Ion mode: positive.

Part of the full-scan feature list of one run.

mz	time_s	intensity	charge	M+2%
286.125	680	1.5e1	-	-
413.216	680	1.4e1	-	-
576.234	680	1.4e1	-	-
568.237	680	4.0e1	-	-
184.987	680	2.6e1	-	-
289.634	680	1.4e1	-	-
596.315	681	4.7e1	-	-
111.521	681	2.7e1	-	-
515.337	681	2.2e1	-	-
287.128	681	2.0e1	-	-
335.173	681	2.0e1	-	-
543.289	681	1.6e1	-	-
412.215	681	4.1e1	-	-
278.625	681	1.8e1	-	-
630.197	681	1.4e1	-	-
572.250	681	1.2e1	-	-
523.846	682	1.5e1	-	-
117.959	682	1.1e1	-	-
139.988	682	3.4e1	-	-
570.249	682	1.5e1	-	-
482.335	683	5.1e1	-	-
130.966	683	1.7e1	-	-
596.325	683	3.9e1	-	-
241.891	683	2.5e1	-	-
143.964	684	2.5e1	-	-
992.623	684	1.6e1	-	-
543.277	684	1.3e1	-	-
480.298	685	5.9e1	-	-
115.967	685	2.8e1	-	-
100.012	685	1.3e1	-	-
634.204	686	2.2e1	-	-
182.988	686	2.1e1	-	-
533.355	686	2.0e1	-	-
506.281	686	2.0e1	-	-
263.242	686	1.1e1	-	-
482.335	686	4.2e1	-	-
561.385	686	2.1e1	-	-
498.313	686	1.9e1	-	-
403.165	686	1.1e1	-	-
488.252	687	5.3e1	-	-
288.635	687	2.5e1	-	-
515.313	687	1.2e1	-	-
337.276	688	6.0e1	-	-
619.265	688	2.3e1	-	-
564.191	688	1.4e1	-	-
158.964	688	5.0e1	-	-
984.558	688	3.1e1	-	-
558.178	689	3.9e1	-	-
460.281	689	3.9e1	-	-
1026.586	689	2.3e1	-	-
140.997	689	1.5e1	-	-
145.957	689	1.4e1	-	-
508.283	690	4.3e1	-	-
300.979	690	2.1e1	-	-
490.278	690	2.0e1	-	-
534.223	690	1.8e1	-	-
229.057	690	1.7e1	-	-
278.623	690	1.3e1	-	-
985.558	691	2.1e1	-	-
115.970	691	1.6e1	-	-
392.209	691	1.3e1	-	-
288.640	691	2.1e1	-	-
524.765	691	1.9e1	-	-
101.070	691	1.2e1	-	-
452.250	692	4.3e1	1	-
993.607	692	2.7e1	-	-
184.987	692	2.3e1	-	-
1026.613	692	2.2e1	-	-
1074.522	692	1.6e1	-	-
539.760	692	1.3e1	-	-
538.309	692	6.0e1	-	-
561.386	692	3.1e1	-	-
130.971	692	1.9e1	-	-
577.208	692	1.4e1	-	-
540.754	692	1.4e1	-	-
983.555	692	1.2e1	-	-
541.773	692	1.1e1	-	-
539.284	693	3.4e1	-	-
460.281	693	2.9e1	-	-
243.214	693	2.3e1	-	-
1024.585	693	2.0e1	-	-
1013.544	693	1.8e1	-	-
545.796	693	1.8e1	-	-
269.178	693	1.6e1	-	-
1021.604	693	1.1e1	-	-
480.300	693	4.9e1	-	-
560.180	693	3.9e1	-	-
470.242	693	3.2e1	-	-
1051.624	693	2.9e1	-	-
571.233	693	2.7e1	-	-
186.967	693	2.6e1	-	-
112.522	693	1.4e1	-	-
287.123	693	1.4e1	-	-
563.195	694	2.7e1	-	-
334.253	694	2.7e1	-	-
1077.521	694	1.7e1	-	-
505.264	694	3.5e1	-	-
143.963	694	2.5e1	-	-
559.176	695	3.1e1	-	-
259.209	695	2.6e1	-	-
540.768	695	1.6e1	-	-
572.249	695	1.1e1	-	-
635.209	695	2.9e1	-	-
334.247	695	2.7e1	-	-
286.127	695	1.8e1	-	-
545.280	695	1.3e1	-	-
467.118	695	1.1e1	-	-
309.032	696	1.5e1	-	-
494.309	696	1.2e1	-	-
569.242	696	3.4e1	-	-
1076.507	696	1.1e1	-	-
632.193	697	2.8e1	-	-
539.280	697	3.1e1	-	-
243.218	697	2.4e1	-	-
102.096	697	1.7e1	-	-
115.967	698	2.0e1	-	-
201.016	698	2.0e1	-	-
143.966	700	2.9e1	-	-
271.068	700	1.4e1	-	-
423.273	700	1.4e1	-	-
128.958	701	2.9e1	-	-
158.968	701	3.7e1	-	-
498.324	701	1.4e1	-	-
617.254	701	1.1e1	-	-
650.228	702	2.5e1	-	-
130.972	702	1.9e1	-	-
185.987	702	1.6e1	-	-
102.091	702	1.5e1	-	-
596.314	703	1.3e1	-	-
112.965	703	1.3e1	-	-
598.321	703	3.7e1	-	-
223.994	703	1.3e1	-	-
653.239	704	2.8e1	-	-
501.287	704	1.9e1	-	-
651.228	704	3.5e1	-	-
201.013	704	1.5e1	-	-
338.280	705	5.2e1	-	-
113.966	705	5.1e1	-	-
241.889	705	2.4e1	-	-
139.993	706	3.1e1	-	-
155.003	706	3.1e1	-	-
117.963	706	1.4e1	-	-
165.990	707	1.5e1	-	-
140.997	709	2.3e1	-	-
335.162	709	1.1e1	-	-
652.233	709	1.1e1	-	-
143.962	709	3.6e1	-	-
651.221	709	2.4e1	-	-
125.966	709	1.2e1	-	-
154.962	709	1.1e1	-	-
338.285	710	3.9e1	-	-
130.969	710	2.3e1	-	-
653.232	710	2.0e1	-	-
454.309	710	2.3e1	-	-
156.986	710	1.2e1	-	-
523.284	711	2.3e1	-	-
144.984	711	1.1e1	-	-
139.989	712	4.2e1	-	-
182.978	712	3.6e1	-	-
489.159	712	1.5e1	-	-
111.521	713	3.5e1	-	-
112.518	713	2.1e1	-	-
497.341	713	3.6e1	-	-
616.462	713	2.2e1	-	-
223.997	713	1.4e1	-	-
489.269	714	6.2e1	-	-
101.069	714	1.8e1	-	-
165.983	714	1.4e1	-	-
130.973	714	1.3e1	-	-
478.307	714	1.2e1	-	-
498.396	715	3.0e1	-	-
243.887	715	1.8e1	-	-
111.980	715	1.1e1	-	-
572.446	716	4.1e1	-	-
497.351	716	2.8e1	-	-
102.094	716	1.5e1	-	-
542.441	716	2.8e1	-	-
503.346	716	1.2e1	-	-
489.263	717	5.8e1	-	-
415.233	717	3.3e1	-	-
542.422	717	2.9e1	-	-
100.012	717	1.7e1	-	-
485.397	717	4.1e1	-	-
487.163	717	2.5e1	1	-
125.968	717	1.4e1	-	-
534.378	717	1.4e1	-	-
507.280	718	3.5e1	-	-
455.220	718	2.1e1	-	-
660.506	718	1.1e1	-	-
572.437	718	4.2e1	1	-
471.138	718	1.3e1	-	-
442.351	718	1.1e1	-	-
352.317	719	3.5e1	-	-
467.360	720	3.8e1	-	-
159.972	720	1.1e1	-	-
402.294	720	5.2e1	-	-
140.957	720	1.7e1	-	-
397.340	721	4.4e1	-	-
411.360	721	3.5e1	-	-
425.373	721	2.5e1	-	-
